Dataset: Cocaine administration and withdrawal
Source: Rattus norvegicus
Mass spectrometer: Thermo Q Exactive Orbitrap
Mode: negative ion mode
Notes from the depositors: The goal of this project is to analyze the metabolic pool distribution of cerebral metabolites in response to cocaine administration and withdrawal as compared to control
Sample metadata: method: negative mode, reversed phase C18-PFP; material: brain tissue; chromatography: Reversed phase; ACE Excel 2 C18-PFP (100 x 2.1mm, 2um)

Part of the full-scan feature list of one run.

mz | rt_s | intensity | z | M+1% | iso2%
976.2 | 372 | 1.0e4 | - | - | -
921.2 | 372 | 6.4e3 | - | - | -
775.9 | 372 | 6.0e3 | - | - | -
720.6 | 372 | 5.8e3 | - | - | -
639.3 | 372 | 5.7e3 | 1 | 60 | -
897.7 | 372 | 2.1e4 | - | - | -
946.1 | 372 | 1.9e4 | - | - | -
964.7 | 372 | 1.4e4 | - | - | -
882.6 | 372 | 1.4e4 | - | - | -
909.3 | 372 | 1.4e4 | - | - | -
635.7 | 372 | 1.3e4 | - | - | -
824.4 | 372 | 9.8e3 | - | - | -
906.1 | 372 | 9.8e3 | - | - | -
729.7 | 372 | 9.0e3 | - | - | -
622.7 | 372 | 8.3e3 | - | - | -
392.1 | 372 | 8.2e3 | - | - | -
897.2 | 373 | 2.5e4 | - | - | -
927.7 | 373 | 2.4e4 | - | - | -
826.7 | 373 | 2.3e4 | - | - | -
959.8 | 373 | 2.0e4 | 1 | 40 | -
882.2 | 373 | 1.9e4 | - | - | -
918.3 | 373 | 1.7e4 | 1 | 70 | -
969.0 | 373 | 1.7e4 | - | - | -
938.3 | 373 | 1.7e4 | - | - | -
912.0 | 373 | 1.5e4 | - | - | -
931.5 | 373 | 1.5e4 | - | - | -
908.3 | 373 | 1.4e4 | - | - | -
672.6 | 373 | 9.9e3 | - | - | -
929.1 | 373 | 9.7e3 | - | - | -
792.0 | 373 | 9.4e3 | - | - | -
280.6 | 373 | 8.2e3 | - | - | -
842.7 | 373 | 7.8e3 | - | - | -
643.8 | 373 | 7.0e3 | - | - | -
441.3 | 373 | 1.7e4 | 1 | 36 | 19
907.3 | 373 | 1.0e4 | - | - | -
425.4 | 373 | 9.7e3 | - | - | -
822.3 | 373 | 8.6e3 | - | - | -
675.7 | 373 | 7.2e3 | - | - | -
758.8 | 373 | 7.1e3 | - | - | -
799.4 | 373 | 6.2e3 | 1 | 82 | -
480.5 | 374 | 2.4e4 | - | - | -
761.6 | 374 | 1.8e4 | - | - | -
937.3 | 374 | 1.7e4 | - | - | -
897.0 | 374 | 1.5e4 | - | - | -
982.0 | 374 | 1.3e4 | - | - | -
854.3 | 374 | 1.2e4 | - | - | -
931.1 | 374 | 1.1e4 | - | - | -
943.6 | 374 | 9.8e3 | - | - | -
932.9 | 374 | 8.8e3 | - | - | -
637.6 | 374 | 8.2e3 | - | - | -
989.3 | 374 | 7.9e3 | 1 | 95 | -
991.1 | 374 | 7.6e3 | - | - | -
690.6 | 374 | 7.5e3 | - | - | -
956.8 | 374 | 2.6e4 | - | - | -
978.8 | 374 | 2.5e4 | 1 | 80 | -
890.0 | 374 | 2.3e4 | - | - | -
939.8 | 374 | 1.7e4 | - | - | -
956.0 | 374 | 1.5e4 | - | - | -
975.7 | 374 | 1.4e4 | - | - | -
985.8 | 374 | 1.2e4 | 1 | 84 | -
950.2 | 374 | 1.2e4 | 1 | 73 | -
960.7 | 374 | 1.2e4 | - | - | -
910.2 | 374 | 1.1e4 | - | - | -
973.3 | 374 | 1.0e4 | - | - | -
954.0 | 374 | 1.0e4 | - | - | -
871.4 | 374 | 1.0e4 | - | - | -
992.1 | 374 | 9.4e3 | - | - | -
984.7 | 374 | 9.1e3 | - | - | -
775.5 | 374 | 8.2e3 | - | - | -
781.2 | 374 | 7.8e3 | - | - | -
964.3 | 374 | 7.7e3 | - | - | -
880.2 | 374 | 7.3e3 | - | - | -
983.7 | 374 | 7.3e3 | - | - | -
948.7 | 374 | 6.7e3 | - | - | -
729.0 | 374 | 6.5e3 | - | - | -
922.4 | 374 | 5.9e3 | - | - | -
836.6 | 375 | 2.4e4 | - | - | -
398.9 | 375 | 1.8e4 | - | - | -
354.8 | 375 | 1.6e4 | - | - | -
913.3 | 375 | 1.6e4 | - | - | -
955.1 | 375 | 1.5e4 | - | - | -
923.7 | 375 | 1.5e4 | - | - | -
993.1 | 375 | 1.3e4 | - | - | -
952.2 | 375 | 1.3e4 | - | - | -
910.8 | 375 | 1.1e4 | - | - | -
846.5 | 375 | 1.1e4 | - | - | -
921.9 | 375 | 9.8e3 | - | - | -
995.2 | 375 | 8.1e3 | - | - | -
795.0 | 375 | 7.5e3 | - | - | -
763.6 | 375 | 6.2e3 | - | - | -
115.0 | 375 | 2.1e4 | - | - | -
966.9 | 375 | 1.4e4 | 1 | 49 | -
372.8 | 375 | 1.1e4 | - | - | -
996.3 | 375 | 1.1e4 | - | - | -
823.2 | 375 | 1.1e4 | - | - | -
978.0 | 375 | 9.6e3 | - | - | -
819.6 | 375 | 9.5e3 | - | - | -
636.7 | 375 | 8.5e3 | - | - | -
399.2 | 375 | 8.1e3 | - | - | -
818.4 | 375 | 7.8e3 | - | - | -
657.6 | 375 | 7.4e3 | - | - | -
752.0 | 375 | 6.7e3 | - | - | -
264.3 | 375 | 6.4e3 | - | - | -
185.0 | 376 | 1.3e4 | 1 | 17 | -
167.0 | 376 | 9.8e3 | - | - | -
264.8 | 376 | 8.2e3 | - | - | -
963.1 | 376 | 6.6e3 | - | - | -
250.7 | 376 | 2.5e4 | - | - | -
370.8 | 376 | 1.3e4 | - | - | -
824.7 | 376 | 1.2e4 | - | - | -
590.6 | 376 | 1.1e4 | 1 | 25 | -
348.6 | 376 | 1.1e4 | - | - | -
908.5 | 376 | 1.0e4 | - | - | -
454.7 | 376 | 9.8e3 | - | - | -
189.0 | 376 | 9.5e3 | - | - | -
356.7 | 377 | 2.8e4 | - | - | -
484.7 | 377 | 2.7e4 | - | - | -
440.6 | 377 | 2.7e4 | - | - | -
228.9 | 377 | 2.0e4 | - | - | -
506.9 | 377 | 1.7e4 | 1 | 17 | 13
378.8 | 377 | 1.4e4 | - | - | -
612.9 | 377 | 1.2e4 | - | - | -
348.0 | 377 | 1.1e4 | - | - | -
436.9 | 377 | 7.9e3 | - | - | -
802.7 | 377 | 7.0e3 | - | - | -
438.8 | 377 | 6.6e3 | - | - | -
312.6 | 377 | 6.2e3 | - | - | -
334.7 | 377 | 2.4e4 | - | - | -
144.9 | 377 | 2.3e4 | - | - | -
272.9 | 377 | 2.0e4 | - | - | -
101.0 | 377 | 1.5e4 | - | - | -
389.8 | 377 | 1.0e4 | - | - | -
431.9 | 377 | 9.5e3 | - | - | -
206.9 | 378 | 6.4e3 | - | - | -
568.3 | 378 | 5.9e3 | - | - | -
440.0 | 378 | 1.1e4 | - | - | -
416.9 | 378 | 6.8e3 | - | - | -
279.1 | 380 | 8.6e3 | - | - | -
350.7 | 381 | 6.9e3 | 1 | 19 | -
279.2 | 389 | 1.3e4 | - | - | -
